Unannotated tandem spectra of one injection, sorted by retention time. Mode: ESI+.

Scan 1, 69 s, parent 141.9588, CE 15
70.885 22
84.079 52
84.937 63
98.969 100
100.954 27
104.009 62
105.033 46

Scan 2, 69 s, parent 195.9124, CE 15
81.069 75
109.901 21
118.921 35
120.953 100
122.948 35
136.047 29
138.963 94
141.071 24
158.968 81

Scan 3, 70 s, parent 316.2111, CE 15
82.075 17
99.045 17
118.921 27
128.104 29
130.902 31
136.947 41
159.068 19
176.851 25
180.829 17
195.840 43
205.869 17
208.849 58
213.010 16
213.179 14
217.830 26
223.925 41
230.878 38
233.854 19
238.865 18
240.879 18
245.897 23
247.835 19
254.881 26
257.845 33
259.863 36
260.880 100
301.019 25
311.076 15

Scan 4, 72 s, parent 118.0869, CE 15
101.199 52
104.937 100
118.084 33

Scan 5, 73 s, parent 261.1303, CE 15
84.961 22
111.891 38
116.872 12
121.965 27
132.905 29
133.911 15
134.919 17
138.907 18
139.965 18
144.896 36
145.897 17
145.994 23
151.919 29
153.141 39
164.925 28
170.126 24
172.891 19
174.877 24
203.862 13
204.866 27
205.863 14
209.870 14
210.875 40
212.857 100
220.872 12
221.093 15
227.884 33
261.128 53

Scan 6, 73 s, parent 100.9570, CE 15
98.275 100

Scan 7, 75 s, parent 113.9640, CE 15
71.944 52
72.019 45
80.107 71
82.059 63
84.082 84
93.008 58
94.107 100

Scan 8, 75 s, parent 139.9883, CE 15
83.938 36
98.962 100
115.055 18
118.967 30
119.874 33
120.063 26
139.989 21

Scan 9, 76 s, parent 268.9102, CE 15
108.963 19
123.949 17
128.892 100
128.909 48
140.871 14
141.920 25
144.896 13
148.972 15
156.891 23
159.104 37
164.922 14
180.919 65
182.934 15
190.832 34
194.865 43
205.878 24
210.878 32
212.870 21
214.916 21
224.034 20
226.912 39
235.264 18
248.901 43
263.223 42

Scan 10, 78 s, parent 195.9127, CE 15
60.988 12
75.045 12
90.882 14
118.919 31
120.956 93
121.953 24
124.088 54
136.045 23
136.929 51
138.069 35
138.949 22
138.953 57
138.965 100
140.959 15
142.952 13
151.865 16
156.965 26
156.978 53

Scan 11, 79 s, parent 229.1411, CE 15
98.985 44
121.877 32
123.921 23
127.964 59
130.899 53
134.943 32
136.941 24
144.931 43
145.912 30
147.945 45
148.021 34
148.910 100
150.064 46
150.915 60
151.905 38
152.923 36
153.910 30
159.105 86
164.907 28
166.131 42
168.925 77
168.974 31
172.007 65
182.783 49
182.933 28
197.852 33
203.808 32
207.127 40

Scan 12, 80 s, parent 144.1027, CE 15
84.949 90
93.126 87
101.955 38
102.015 62
102.956 77
104.012 83
127.057 90
144.103 100

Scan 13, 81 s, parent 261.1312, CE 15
85.947 79
115.886 68
122.974 57
127.892 70
129.904 47
132.903 60
133.075 85
133.912 100
136.968 43
140.899 38
140.959 70
142.895 43
148.906 59
179.913 77
188.072 34
198.932 49
202.907 57
204.866 40
209.871 87
220.893 51
221.877 40
221.909 60
222.868 64
228.910 30
233.001 47
236.802 70
241.840 47
261.134 81

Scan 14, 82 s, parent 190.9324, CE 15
72.936 21
107.050 100
107.109 57
115.964 83
132.902 18
134.048 72
148.921 21
151.913 30
179.026 21

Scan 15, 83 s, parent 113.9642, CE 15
53.035 50
73.027 43
73.102 83
80.017 83
84.101 100
109.857 50
111.011 55

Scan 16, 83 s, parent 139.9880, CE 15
71.085 37
84.958 92
98.964 34
110.304 100
111.493 61

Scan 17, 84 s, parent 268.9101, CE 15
105.069 58
114.026 50
133.902 36
136.882 26
143.892 83
147.944 34
150.911 29
154.942 47
160.891 66
171.041 45
177.875 100
180.865 28
188.869 48
192.137 81
192.937 52
194.909 72
196.919 47
198.939 40
204.884 36
207.863 33
208.908 66
210.879 71
210.885 85
212.949 64
229.131 55
238.915 38
249.959 78
254.889 48

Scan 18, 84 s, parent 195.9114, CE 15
50.938 28
72.938 23
96.960 39
118.921 33
118.928 56
120.953 100
122.947 56
124.905 23
127.855 37
128.064 39
128.909 34
132.956 26
136.880 39
138.963 34
151.967 33
154.910 34
156.964 53
156.974 79
158.081 37
163.105 28
165.090 23
165.130 26
181.984 42

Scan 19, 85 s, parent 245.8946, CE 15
84.961 45
112.901 37
112.968 52
124.086 65
130.910 66
131.904 35
133.066 72
140.911 37
144.912 28
144.926 55
149.902 32
149.908 32
150.914 63
151.867 57
156.042 35
165.909 69
165.914 60
167.920 75
174.948 29
178.999 32
180.920 91
182.935 100
187.945 40
192.976 42
198.930 89
216.946 71
220.884 71
236.837 40

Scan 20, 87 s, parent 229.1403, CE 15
53.998 50
62.054 20
70.928 71
81.060 24
103.932 57
126.917 24
131.074 32
132.904 100
140.949 54
144.906 32
148.909 66
148.918 22
151.039 25
168.920 27
169.916 24
171.834 24
177.013 65
180.054 33
181.960 33
191.822 38
196.982 50
198.769 39
199.988 33
205.233 32
214.827 24
216.853 25
219.053 33
220.862 35

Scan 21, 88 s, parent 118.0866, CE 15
62.214 70
94.385 60
102.010 30
108.235 40
116.057 51
118.088 100

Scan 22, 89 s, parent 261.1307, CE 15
84.963 26
112.924 39
132.902 36
133.910 29
135.000 31
137.886 47
137.987 60
140.954 34
163.113 31
166.946 46
168.860 26
186.919 40
192.870 33
192.951 27
202.888 100
203.870 37
204.858 36
204.863 67
207.117 43
209.877 50
210.875 24
218.936 27
223.879 36
226.923 47
249.244 34
255.018 53
259.255 36
261.131 49

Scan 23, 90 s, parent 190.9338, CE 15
87.022 100
94.895 32
104.957 45
107.050 39
134.890 59
135.045 68
145.897 64
150.912 48
151.144 27
159.113 45
164.903 30
174.854 93

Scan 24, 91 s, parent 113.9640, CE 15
55.046 41
59.990 42
60.886 77
62.034 53
73.949 56
80.969 30
91.095 63
92.062 26
106.986 44
108.138 100
110.108 59
111.887 44

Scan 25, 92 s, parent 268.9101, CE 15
84.958 37
120.956 50
132.902 29
134.974 37
138.966 24
140.873 29
149.904 63
151.918 63
164.927 58
173.075 85
182.915 100
182.934 76
183.090 37
184.997 31
190.952 26
198.934 37
208.824 27
208.872 56
210.893 42
211.082 32
212.947 26
214.831 68
216.940 66
227.030 31
229.229 35
254.882 31
255.102 32
267.032 63

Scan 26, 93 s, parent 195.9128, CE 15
72.941 27
102.944 19
107.050 21
110.059 16
113.965 43
116.055 17
118.921 24
120.952 48
136.894 17
136.934 17
138.966 100
140.913 17
154.942 36
179.050 22

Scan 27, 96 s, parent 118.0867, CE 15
118.087 100

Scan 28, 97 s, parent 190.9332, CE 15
64.924 52
66.048 33
105.058 25
107.048 71
131.084 44
132.902 100
133.169 20
134.897 17
141.966 20
163.091 38
170.913 48

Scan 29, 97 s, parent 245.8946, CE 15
72.938 38
81.034 37
120.953 70
127.866 35
132.904 31
138.964 35
145.912 43
145.924 66
147.910 23
149.909 52
150.914 59
164.924 33
167.915 77
182.923 44
182.934 60
185.927 28
187.870 34
189.869 50
190.932 100
196.908 69
198.932 40
200.930 38
204.136 30
206.917 69
208.979 33
220.885 22

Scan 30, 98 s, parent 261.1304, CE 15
82.981 34
136.969 29
144.899 16
145.895 18
149.980 29
150.916 18
151.923 33
157.897 22
182.883 37
182.939 22
184.880 44
201.042 45
202.857 23
202.898 39
202.918 45
205.030 24
206.929 23
216.927 30
223.861 22
231.926 24
246.815 21
261.129 100

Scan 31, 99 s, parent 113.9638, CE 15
54.959 79
59.927 38
100.965 38
102.057 100
102.974 92

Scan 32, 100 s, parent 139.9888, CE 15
57.936 56
70.943 81
98.960 56
100.954 74
128.104 100
128.862 100
129.898 62

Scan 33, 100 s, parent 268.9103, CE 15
95.866 32
101.063 24
112.919 38
117.085 23
133.912 24
135.003 24
147.904 34
149.050 53
152.907 29
154.865 42
155.859 47
182.937 24
188.896 35
192.871 26
196.898 27
198.930 60
202.227 31
209.859 40
210.870 24
210.882 31
212.871 100
215.790 27
226.880 24
228.901 63
244.832 34
255.189 45
259.734 50

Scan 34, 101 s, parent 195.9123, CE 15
95.057 47
100.955 28
110.062 37
120.951 100
120.956 75
122.953 29
128.020 71
136.045 34
136.895 43
137.862 21
138.954 41
138.963 27
152.063 34
153.994 32
154.943 37
172.981 41

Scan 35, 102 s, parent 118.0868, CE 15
57.956 60
72.051 53
74.966 33
94.943 74
99.953 100
115.946 88
118.087 72

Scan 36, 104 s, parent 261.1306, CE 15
133.912 74
149.905 30
166.940 92
182.922 60
202.868 88
202.872 30
203.865 44
208.115 54
219.082 100
221.873 58
240.967 54
261.127 87
261.134 83

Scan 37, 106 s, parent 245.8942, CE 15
80.050 60
105.033 65
105.037 39
120.951 37
125.977 22
132.902 38
149.904 46
156.945 75
160.118 30
163.905 22
165.914 28
167.919 66
173.909 27
174.955 40
185.928 100
188.909 61
196.955 24
214.099 58
216.944 33

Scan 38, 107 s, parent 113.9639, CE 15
64.953 86
72.901 95
72.939 90
72.998 100

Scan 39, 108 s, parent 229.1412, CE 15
130.165 21
130.909 33
132.902 62
132.908 31
138.981 18
147.070 24
148.911 80
149.907 37
150.913 100
150.917 41
150.950 33
151.076 18
156.043 56
168.954 32
171.934 19
172.936 64
173.932 23
174.093 20
174.128 20
176.893 24
177.919 20
187.852 24
203.795 46
207.077 69
208.989 23
223.991 26
224.086 27

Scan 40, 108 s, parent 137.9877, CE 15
98.962 43
114.970 69
120.358 49
125.067 100

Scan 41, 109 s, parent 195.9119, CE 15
68.935 39
88.940 23
109.077 22
116.970 27
118.919 34
118.925 36
120.953 100
120.958 29
136.935 30
138.963 35
140.961 82
148.908 75
150.964 26
151.012 24
165.072 52
180.138 22

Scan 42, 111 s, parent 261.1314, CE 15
55.919 28
65.006 21
81.017 29
82.109 31
86.085 23
108.947 35
108.995 41
113.106 33
123.996 22
133.912 29
135.976 30
143.900 24
145.161 23
148.160 28
149.908 26
157.900 31
170.010 22
174.184 41
189.907 24
202.137 41
202.802 49
202.864 24
202.945 35
203.131 25
204.858 33
237.987 22
256.822 25
261.132 100

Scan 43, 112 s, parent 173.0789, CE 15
87.002 52
93.058 68
106.992 68
115.054 100
118.921 84
127.056 98
132.968 51
135.939 41
144.081 46
156.965 54

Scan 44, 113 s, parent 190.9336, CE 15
92.948 11
103.994 16
107.049 52
107.063 18
108.926 10
120.953 27
124.954 37
124.964 10
126.992 27
132.905 15
135.044 100
136.050 37
140.958 16
153.914 17
174.147 18

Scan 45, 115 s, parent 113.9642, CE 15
71.061 91
103.141 60
107.038 100
110.129 62

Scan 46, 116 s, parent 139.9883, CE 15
53.102 35
98.253 30
98.962 78
99.949 41
100.959 63
117.431 44
119.663 100

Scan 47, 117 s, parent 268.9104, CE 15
112.902 25
115.862 25
132.902 25
133.090 36
137.871 42
146.976 33
149.908 100
151.056 44
164.927 78
176.192 43
179.925 33
180.926 53
181.920 26
192.875 40
193.888 62
198.104 35
207.894 28
208.944 43
210.885 21
212.931 31
228.901 38
248.956 21

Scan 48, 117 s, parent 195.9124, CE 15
79.055 37
113.962 34
113.966 26
115.085 29
118.920 78
120.954 20
122.911 31
122.953 73
136.047 36
136.949 40
138.965 100
156.964 40

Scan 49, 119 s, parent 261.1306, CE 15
58.922 27
102.037 49
121.960 23
128.057 23
132.902 39
133.077 27
134.881 24
134.920 53
136.933 36
143.853 47
151.925 42
153.090 60
163.894 35
166.967 28
167.073 32
168.924 26
179.224 37
180.000 23
192.814 59
192.950 44
204.864 36
207.182 53
208.072 26
211.054 69
235.975 46
240.892 25
251.235 24
261.127 100

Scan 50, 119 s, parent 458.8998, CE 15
123.116 54
129.078 33
131.074 24
186.104 37
200.879 36
248.830 52
265.813 30
269.162 28
285.789 34
292.151 100
302.116 24
320.339 27
328.875 80
339.193 27
352.972 43
359.881 27
360.210 48
360.395 24
365.438 81
376.773 27
376.788 53
385.265 37
395.407 25
397.877 31
399.117 34
409.072 29
436.221 42
457.316 73

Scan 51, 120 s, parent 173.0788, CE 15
86.060 79
90.905 76
134.946 100
135.081 44

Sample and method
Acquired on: Waters SYNAPT G2-S
